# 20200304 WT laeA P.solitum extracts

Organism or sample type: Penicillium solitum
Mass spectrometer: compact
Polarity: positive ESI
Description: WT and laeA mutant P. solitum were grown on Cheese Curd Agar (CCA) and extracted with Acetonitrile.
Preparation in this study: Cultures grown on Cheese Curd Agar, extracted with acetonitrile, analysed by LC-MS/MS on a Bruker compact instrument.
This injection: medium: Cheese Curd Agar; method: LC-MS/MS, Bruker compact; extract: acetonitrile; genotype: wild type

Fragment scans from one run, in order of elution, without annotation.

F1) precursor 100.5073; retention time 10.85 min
95.946(483)
98.967(655)
98.994(999)

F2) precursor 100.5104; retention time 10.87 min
95.955(619)
98.960(999)

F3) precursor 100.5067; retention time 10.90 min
95.975(435)
96.012(999)
97.934(902)
98.934(612)

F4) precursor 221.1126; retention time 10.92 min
95.973(116)
96.935(76)
97.969(999)
111.970(96)
113.963(388)
114.980(88)
118.039(83)
118.945(129)
127.943(77)
135.042(109)
137.924(72)
146.969(72)
151.022(87)
159.965(101)
191.001(408)
192.002(86)
207.038(82)
209.010(300)

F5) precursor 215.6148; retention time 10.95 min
94.901(72)
95.092(53)
106.992(46)
117.968(49)
128.961(52)
131.930(999)
132.926(66)
133.927(550)
134.929(104)
135.861(48)
135.926(122)
149.938(466)
150.945(83)
151.939(245)
167.010(62)
172.953(69)
182.901(61)
184.955(60)

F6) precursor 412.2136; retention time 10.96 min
140.997(107)
143.987(130)
182.038(259)
227.033(122)
228.045(119)
245.048(249)
323.164(191)
333.152(137)
335.165(433)
351.159(399)
353.179(681)
354.173(177)
369.172(235)
370.186(148)
371.186(999)
372.188(351)
373.193(108)
389.199(111)

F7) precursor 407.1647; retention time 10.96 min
179.053(246)
227.033(339)
245.048(254)
259.073(195)
263.057(204)
307.164(227)
335.174(500)
341.179(351)
351.175(677)
352.176(322)
353.189(898)
354.175(500)
369.186(679)
370.185(284)
371.194(999)
372.182(208)
385.198(202)
389.186(238)

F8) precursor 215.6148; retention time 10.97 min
94.902(177)
95.086(177)
108.912(179)
116.967(145)
123.016(111)
129.998(118)
131.092(125)
131.929(999)
132.081(116)
133.929(572)
134.930(145)
149.942(295)
151.936(377)
173.094(132)
179.066(111)
180.990(120)
193.960(134)
200.109(120)

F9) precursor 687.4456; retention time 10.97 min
326.185(128)
336.173(49)
351.178(42)
353.177(331)
369.189(108)
370.189(82)
371.187(964)
372.190(245)
372.245(44)
373.192(82)
387.210(58)
388.198(149)
389.201(999)
390.202(240)
391.197(116)
402.218(46)
403.213(183)
405.205(44)

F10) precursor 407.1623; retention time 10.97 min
97.102(136)
223.052(173)
245.045(190)
263.086(161)
323.162(192)
333.166(167)
335.158(549)
336.167(213)
349.160(162)
351.178(268)
352.162(159)
353.178(844)
354.177(506)
369.171(227)
370.188(421)
371.190(999)
372.183(206)
389.209(169)

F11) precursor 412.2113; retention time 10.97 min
182.038(183)
200.057(117)
227.039(152)
228.042(110)
229.050(101)
245.049(154)
333.162(107)
334.166(122)
335.167(282)
341.177(111)
351.161(347)
352.168(120)
353.177(738)
354.179(195)
369.169(250)
370.187(153)
371.189(999)
372.192(227)

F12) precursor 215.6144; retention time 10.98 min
94.902(67)
95.085(73)
97.118(63)
105.043(63)
108.922(61)
113.107(57)
113.962(60)
116.967(61)
118.912(55)
131.930(999)
132.928(55)
133.929(250)
135.927(126)
143.005(54)
149.941(234)
151.936(81)
167.953(85)
199.026(58)

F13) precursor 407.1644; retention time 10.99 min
169.026(242)
227.038(191)
229.060(191)
257.088(181)
331.143(194)
335.162(443)
349.142(199)
351.164(410)
353.175(477)
353.223(313)
369.201(184)
370.161(189)
370.203(240)
371.190(999)
372.194(313)
373.186(255)
385.220(168)
389.198(347)

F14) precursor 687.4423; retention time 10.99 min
101.062(129)
278.155(108)
335.168(103)
351.172(106)
353.182(288)
354.195(153)
369.182(105)
370.184(105)
371.188(999)
372.190(454)
387.205(116)
388.197(238)
389.198(943)
390.206(325)
391.203(166)
469.343(105)
505.994(137)
603.858(108)

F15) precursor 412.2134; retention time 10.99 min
182.037(389)
200.047(171)
228.047(169)
334.147(187)
335.166(404)
336.166(169)
341.175(266)
351.156(460)
352.175(172)
353.173(747)
354.183(349)
369.177(341)
370.170(178)
370.202(217)
371.193(999)
371.245(187)
372.187(454)
389.194(321)

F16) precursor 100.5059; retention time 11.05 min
95.955(528)
96.008(414)
97.931(699)
98.960(442)
98.984(999)

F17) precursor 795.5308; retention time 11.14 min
117.085(681)
133.094(647)
157.091(647)
163.106(999)
328.086(909)
338.845(795)
355.050(647)
437.186(716)
502.963(670)
505.831(681)
546.665(829)
563.245(670)
565.622(693)
569.650(659)
579.527(681)
590.987(681)
602.149(727)
655.366(727)

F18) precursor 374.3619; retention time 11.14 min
102.093(118)
106.085(209)
132.101(781)
133.103(166)
150.115(999)
151.116(177)
184.120(133)
199.120(118)
221.965(124)
235.841(120)
236.905(118)
282.823(113)
285.003(124)
312.325(210)
330.350(324)
331.344(117)
372.178(117)
374.363(942)

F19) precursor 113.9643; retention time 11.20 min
95.956(398)
98.946(592)
99.011(863)
100.944(776)
101.956(368)
102.944(407)
103.946(281)
107.943(582)
108.006(427)
111.936(999)

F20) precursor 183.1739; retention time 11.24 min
95.974(80)
96.937(116)
96.973(88)
97.970(999)
99.935(98)
100.931(154)
113.963(341)
114.967(50)
116.971(156)
117.945(89)
117.984(42)
118.943(176)
126.969(196)
127.977(48)
128.938(125)

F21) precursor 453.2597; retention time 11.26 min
165.016(82)
175.019(76)
182.018(74)
202.999(90)
219.970(80)
231.059(176)
232.070(999)
232.928(77)
233.080(476)
234.086(202)
243.170(88)
244.183(103)
265.127(70)
278.882(67)
322.983(78)
329.805(78)
421.245(69)
453.253(90)

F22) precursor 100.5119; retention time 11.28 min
98.988(999)

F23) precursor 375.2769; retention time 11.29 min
95.083(147)
109.100(198)
111.113(125)
125.090(81)
133.102(144)
135.117(194)
142.157(128)
184.168(137)
194.970(135)
206.003(81)
246.234(95)
252.265(343)
267.002(102)
280.260(999)
281.272(309)
297.298(152)
322.276(150)
373.255(103)

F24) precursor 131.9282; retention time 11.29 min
95.015(156)
96.009(305)
97.009(999)
98.007(307)
103.016(139)
105.012(151)
106.014(162)
107.014(120)
108.914(113)
113.021(135)
113.963(825)
115.964(694)
116.971(394)
117.960(259)
121.966(146)
122.962(213)
124.967(425)
126.958(128)

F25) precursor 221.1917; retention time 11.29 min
96.940(144)
97.969(999)
105.067(182)
111.965(83)
113.962(401)
115.977(119)
116.971(114)
118.041(76)
118.942(76)
124.963(81)
133.014(177)
146.953(66)
150.979(77)
155.976(71)
159.968(79)
165.989(74)
191.001(304)
209.013(64)

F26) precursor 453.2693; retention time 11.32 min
135.084(69)
181.017(134)
199.022(73)
201.051(118)
223.092(70)
231.063(81)
232.070(999)
233.080(428)
233.255(76)
235.074(69)
243.183(82)
254.055(74)
263.867(69)
307.153(69)
307.953(74)
308.097(73)
387.275(69)
431.159(94)

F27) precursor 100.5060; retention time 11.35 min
95.956(756)
96.011(347)
96.954(434)
98.963(999)

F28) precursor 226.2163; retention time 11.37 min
95.089(135)
97.968(999)
98.969(165)
99.967(159)
100.072(165)
100.937(160)
107.083(135)
113.960(243)
116.969(543)
117.938(147)
117.979(374)
121.110(134)
126.967(347)
127.977(267)
129.973(153)
141.959(135)
149.021(147)
166.978(157)

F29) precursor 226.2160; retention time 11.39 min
96.935(201)
97.969(759)
98.961(266)
100.930(241)
102.950(189)
113.964(999)
116.967(682)
117.975(233)
118.942(244)
118.966(235)
126.966(580)
127.968(360)
128.965(271)
144.956(217)
146.976(302)
164.984(900)
174.979(262)
188.003(213)

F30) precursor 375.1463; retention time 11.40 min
146.973(128)
191.971(329)
192.978(738)
255.104(222)
257.210(999)
258.215(179)
263.247(129)
291.124(180)
316.241(180)
322.272(263)
329.140(205)
339.300(172)
358.251(476)
358.278(323)
359.253(207)
360.244(216)
373.251(115)
373.350(113)

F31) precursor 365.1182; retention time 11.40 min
109.100(244)
110.076(217)
120.914(501)
136.929(193)
146.974(372)
147.971(244)
156.968(182)
164.982(999)
168.994(230)
174.992(225)
182.953(927)
183.958(195)
184.954(370)
231.133(174)
307.136(222)
309.152(177)
325.139(220)
343.177(321)

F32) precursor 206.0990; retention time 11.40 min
95.087(205)
97.972(124)
98.953(215)
100.968(133)
102.947(135)
113.963(367)
116.963(597)
128.965(177)
134.972(108)
139.980(154)
145.977(181)
146.972(361)
157.973(120)
163.987(149)
164.984(999)
174.981(231)
186.003(109)
188.000(658)

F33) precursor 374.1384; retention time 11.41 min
95.085(320)
100.971(224)
109.100(364)
135.117(238)
146.975(999)
148.991(686)
151.147(220)
163.987(245)
164.982(697)
165.009(392)
174.976(255)
190.136(273)
191.972(234)
192.980(714)
255.105(600)
280.261(983)
291.122(352)
297.292(220)

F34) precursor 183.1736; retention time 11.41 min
95.982(69)
96.943(159)
96.972(205)
97.103(77)
97.969(999)
98.972(101)
98.985(97)
99.934(119)
100.934(97)
113.962(398)
116.975(353)
117.945(178)
118.945(228)
126.970(218)
127.940(90)
128.938(203)
129.935(110)
136.074(85)

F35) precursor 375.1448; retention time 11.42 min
146.976(115)
190.985(118)
191.975(368)
192.979(752)
193.980(110)
245.222(120)
254.096(390)
255.102(188)
257.212(999)
258.209(214)
273.109(121)
280.269(117)
322.269(127)
329.139(137)
339.301(107)
347.146(189)
358.252(451)
359.257(117)

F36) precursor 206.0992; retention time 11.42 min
95.084(155)
97.969(183)
98.953(92)
100.969(92)
102.947(95)
113.963(237)
115.967(201)
116.964(511)
128.962(115)
134.974(146)
146.973(488)
156.963(113)
157.991(132)
162.987(98)
163.986(135)
164.984(999)
174.979(198)
188.001(412)

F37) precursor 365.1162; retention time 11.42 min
131.926(168)
134.103(116)
137.026(120)
142.970(110)
146.975(132)
164.943(140)
164.988(366)
179.007(156)
180.955(113)
181.951(344)
182.950(999)
183.950(116)
184.948(421)
307.143(137)
309.158(130)
324.138(116)
325.145(145)
343.168(207)

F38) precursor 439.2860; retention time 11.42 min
109.105(169)
183.176(655)
213.960(134)
239.022(173)
256.121(145)
257.212(999)
257.246(210)
304.712(204)
347.161(555)
347.196(215)
348.145(134)
359.861(221)
363.012(156)
370.194(147)
393.221(160)
405.176(145)
437.189(655)
439.286(210)

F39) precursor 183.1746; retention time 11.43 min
95.973(45)
96.935(54)
96.975(86)
97.969(999)
98.959(86)
98.976(86)
99.935(147)
100.891(91)
100.931(119)
111.967(49)
113.962(250)
116.975(159)
117.941(57)
118.942(93)
126.967(82)
128.939(44)
131.977(62)
134.959(45)

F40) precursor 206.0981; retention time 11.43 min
97.955(301)
97.970(274)
98.948(200)
102.948(223)
102.962(122)
113.962(258)
114.967(109)
116.964(999)
118.946(155)
126.979(111)
128.961(192)
132.958(188)
144.955(258)
146.974(434)
162.980(125)
164.983(247)
165.975(142)
174.985(160)

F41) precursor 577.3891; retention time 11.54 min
103.041(78)
109.116(78)
136.085(80)
284.054(79)
305.180(89)
319.138(83)
338.974(85)
387.785(80)
392.342(78)
394.664(76)
410.937(79)
414.824(78)
428.811(79)
488.263(96)
500.908(75)
506.774(110)
542.220(88)
577.397(999)

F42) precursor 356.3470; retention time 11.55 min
102.089(128)
106.087(420)
131.930(189)
138.985(259)
147.996(138)
167.053(142)
174.077(131)
187.015(161)
200.042(196)
216.136(138)
229.135(138)
233.841(159)
253.311(135)
258.159(135)
298.290(135)
312.314(236)
338.338(999)
339.341(166)

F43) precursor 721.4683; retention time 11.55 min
107.047(52)
109.109(50)
111.045(48)
349.771(52)
354.074(53)
354.210(79)
373.067(76)
377.704(50)
445.978(49)
475.941(49)
485.926(49)
516.477(79)
553.817(52)
563.231(48)
612.232(55)
628.136(52)
635.305(62)
721.467(999)

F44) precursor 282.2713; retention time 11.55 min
95.086(999)
97.067(249)
97.102(510)
98.068(132)
100.076(383)
105.072(176)
107.084(319)
109.101(285)
111.117(136)
123.120(183)
128.966(150)
133.104(130)
142.946(136)
147.088(146)
149.021(218)
150.026(160)
177.158(137)
190.929(153)

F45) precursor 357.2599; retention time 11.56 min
97.075(245)
105.031(242)
106.085(764)
120.080(206)
131.927(213)
136.953(192)
140.031(210)
143.998(192)
151.052(199)
163.075(818)
174.102(185)
213.022(217)
238.893(231)
269.310(213)
293.188(185)
318.251(185)
338.342(459)
357.261(999)

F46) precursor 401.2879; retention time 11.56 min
95.085(126)
112.089(58)
245.930(61)
267.170(70)
279.056(69)
283.259(116)
283.280(160)
296.297(59)
323.122(76)
325.151(185)
326.399(57)
342.180(81)
343.169(117)
346.030(61)
349.029(61)
353.188(59)
382.111(63)
401.290(999)

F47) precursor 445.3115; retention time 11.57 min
105.040(72)
113.064(65)
113.969(74)
116.070(76)
149.044(65)
173.086(68)
180.001(66)
207.045(80)
223.064(136)
223.971(67)
225.043(212)
236.994(71)
253.013(76)
277.994(77)
298.271(177)
342.032(97)
370.206(89)
445.310(999)

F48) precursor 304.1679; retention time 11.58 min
96.973(87)
108.045(186)
108.082(82)
109.053(774)
118.079(81)
119.084(217)
120.087(82)
160.988(88)
163.903(80)
180.080(124)
195.109(79)
196.113(999)
197.112(236)
198.044(106)
201.027(89)
287.135(142)
288.135(117)
304.167(896)

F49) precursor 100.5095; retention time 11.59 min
95.950(999)
98.960(475)
98.984(536)

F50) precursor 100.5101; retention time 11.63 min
95.955(876)
98.967(999)

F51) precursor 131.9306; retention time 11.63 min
95.012(85)
96.008(208)
97.009(999)
98.008(533)
99.005(122)
104.014(170)
106.012(119)
111.023(93)
113.965(445)
115.965(458)
116.971(232)
117.958(173)
118.980(82)
121.968(152)
122.962(123)
124.965(315)
126.968(316)
128.962(146)

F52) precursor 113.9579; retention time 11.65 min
98.007(567)
99.942(160)
99.958(469)
100.940(305)
100.956(844)
101.944(155)
102.947(300)
103.946(999)
104.948(188)
105.935(178)
105.950(188)
106.017(183)
109.946(211)
111.940(281)
113.962(183)

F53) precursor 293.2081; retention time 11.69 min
95.086(640)
97.069(174)
99.084(193)
107.085(999)
109.098(442)
115.959(828)
115.992(185)
117.961(193)
121.102(565)
131.097(212)
135.113(471)
144.958(185)
151.115(212)
165.093(209)
167.931(163)
174.894(185)
198.190(190)
206.909(195)

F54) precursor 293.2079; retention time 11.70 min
95.085(361)
97.100(310)
105.070(182)
107.086(628)
109.103(516)
112.037(150)
115.960(999)
117.965(337)
121.100(831)
125.097(243)
133.968(198)
135.082(310)
135.115(254)
149.022(227)
153.095(152)
163.993(182)
188.941(152)
238.872(184)

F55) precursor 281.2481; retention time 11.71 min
95.085(940)
96.091(207)
97.064(326)
97.101(635)
98.079(190)
98.103(425)
100.074(277)
107.088(515)
109.101(637)
113.964(168)
121.029(158)
121.100(316)
135.115(160)
149.024(999)
165.162(163)
172.001(204)
181.072(207)
266.999(224)

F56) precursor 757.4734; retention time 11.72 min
123.045(67)
218.105(64)
263.023(83)
288.969(68)
368.223(65)
376.169(64)
394.335(65)
448.109(74)
459.248(73)
479.443(65)
498.530(72)
551.567(72)
563.608(83)
580.171(68)
596.662(69)
616.434(72)
634.077(77)
757.471(999)

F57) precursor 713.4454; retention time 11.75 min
105.077(56)
127.102(53)
133.086(54)
242.083(77)
260.027(59)
325.166(56)
326.171(70)
371.450(54)
379.098(56)
451.179(60)
472.007(54)
500.240(60)
508.256(68)
566.290(57)
579.332(53)
620.030(57)
642.503(75)
713.446(999)

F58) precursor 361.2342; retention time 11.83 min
105.033(509)
106.039(71)
123.988(53)
139.012(59)
163.075(398)
165.068(52)
185.037(56)
201.862(66)
211.101(62)
213.897(71)
225.119(64)
233.116(59)
236.048(58)
245.059(66)
248.113(62)
249.103(82)
270.968(57)
361.235(999)

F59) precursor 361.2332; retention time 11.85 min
105.034(999)
105.065(272)
109.098(136)
126.966(165)
135.100(138)
163.075(322)
164.075(195)
171.081(144)
174.132(146)
211.845(146)
219.876(146)
231.845(136)
247.892(136)
249.115(144)
262.093(146)
291.828(154)
321.226(290)
359.373(149)

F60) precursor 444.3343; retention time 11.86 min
105.032(407)
106.038(213)
118.106(177)
121.068(999)
131.039(166)
133.086(327)
147.084(224)
149.047(163)
163.074(313)
165.092(454)
166.094(393)
189.014(205)
192.947(166)
209.130(205)
213.049(163)
233.186(579)
277.222(459)
303.254(205)

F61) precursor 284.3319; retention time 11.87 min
95.086(73)
96.078(69)
97.101(230)
100.073(110)
100.115(58)
106.053(51)
107.051(54)
107.085(69)
111.081(136)
114.092(52)
124.998(56)
135.094(51)
167.022(70)
171.021(67)
204.937(56)
210.887(72)
218.977(53)
284.329(999)

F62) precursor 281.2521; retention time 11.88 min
95.052(120)
95.085(999)
97.103(539)
99.079(129)
100.110(118)
107.086(484)
109.064(129)
109.102(568)
111.080(192)
121.102(217)
123.081(221)
123.118(108)
133.105(212)
147.113(154)
149.024(549)
150.025(161)
180.985(109)
189.016(162)

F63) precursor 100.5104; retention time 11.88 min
97.947(241)
98.960(999)
98.981(313)

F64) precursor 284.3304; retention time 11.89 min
95.086(241)
97.101(150)
100.104(72)
107.086(176)
109.109(69)
111.117(121)
116.963(97)
121.102(95)
128.104(97)
131.980(91)
133.072(72)
142.965(71)
146.976(89)
168.986(94)
185.868(70)
205.013(81)
225.157(70)
284.331(999)

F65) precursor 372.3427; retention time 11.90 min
95.089(90)
109.102(101)
283.263(999)
284.267(311)
325.328(71)

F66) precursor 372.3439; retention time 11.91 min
95.085(162)
97.100(69)
107.086(44)
109.102(45)
125.095(40)
133.102(42)
184.074(42)
218.869(43)
227.011(41)
283.263(999)
284.267(178)
285.015(57)
325.339(49)

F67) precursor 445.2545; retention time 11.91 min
105.037(187)
121.065(279)
122.103(132)
133.087(340)
167.106(201)
185.115(323)
189.019(437)
233.192(304)
265.882(139)
277.213(170)
301.149(191)
333.135(439)
333.205(162)
334.131(212)
372.194(143)
385.368(134)
443.239(143)
445.253(999)

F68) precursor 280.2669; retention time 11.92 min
95.087(707)
97.066(389)
97.107(498)
100.074(162)
105.071(385)
107.087(203)
109.066(164)
109.101(336)
114.091(247)
119.083(263)
125.095(219)
130.983(259)
133.103(243)
147.119(178)
149.023(999)
160.986(154)
177.980(174)
271.932(156)

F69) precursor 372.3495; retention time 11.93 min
95.087(283)
97.102(366)
105.070(125)
107.088(155)
109.102(279)
111.080(133)
111.118(170)
119.099(117)
123.116(103)
133.106(226)
145.098(109)
175.153(113)
267.012(132)
283.267(999)
283.309(127)
284.271(209)
285.003(146)
299.059(120)

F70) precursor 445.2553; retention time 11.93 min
133.087(307)
143.009(157)
147.064(179)
163.105(163)
185.118(703)
186.120(215)
189.020(621)
190.015(157)
225.041(320)
243.884(166)
279.103(193)
301.143(201)
314.795(258)
325.015(163)
333.136(999)
334.135(367)
376.978(160)
445.253(934)

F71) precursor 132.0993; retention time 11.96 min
97.009(229)
97.952(260)
98.006(113)
98.961(255)
109.947(133)
110.910(155)
113.964(382)
115.963(999)
116.971(873)
117.958(457)
118.967(593)
122.962(189)
124.965(361)
125.959(351)
126.964(501)
127.958(167)
128.963(444)
129.976(148)

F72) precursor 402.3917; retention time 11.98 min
105.036(99)
106.086(79)
121.066(72)
123.122(61)
126.973(62)
132.101(518)
133.113(78)
149.021(160)
150.112(731)
151.111(70)
171.036(67)
238.071(74)
283.269(358)
284.282(73)
311.286(79)
329.128(65)
358.370(385)
402.392(999)

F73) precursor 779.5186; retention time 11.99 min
109.100(94)
121.098(56)
149.024(71)
166.090(51)
184.079(106)
224.066(51)
263.043(53)
297.077(57)
365.980(68)
454.441(54)
464.096(52)
486.842(53)
514.235(52)
548.410(86)
551.485(56)
579.732(54)
718.617(51)
779.508(999)

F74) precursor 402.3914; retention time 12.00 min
114.090(80)
121.063(75)
132.101(478)
133.104(87)
149.024(63)
150.113(418)
199.171(42)
236.953(43)
247.040(43)
270.026(56)
283.264(220)
340.393(49)
341.360(46)
358.368(233)
359.366(68)
384.196(43)
396.175(44)
402.394(999)
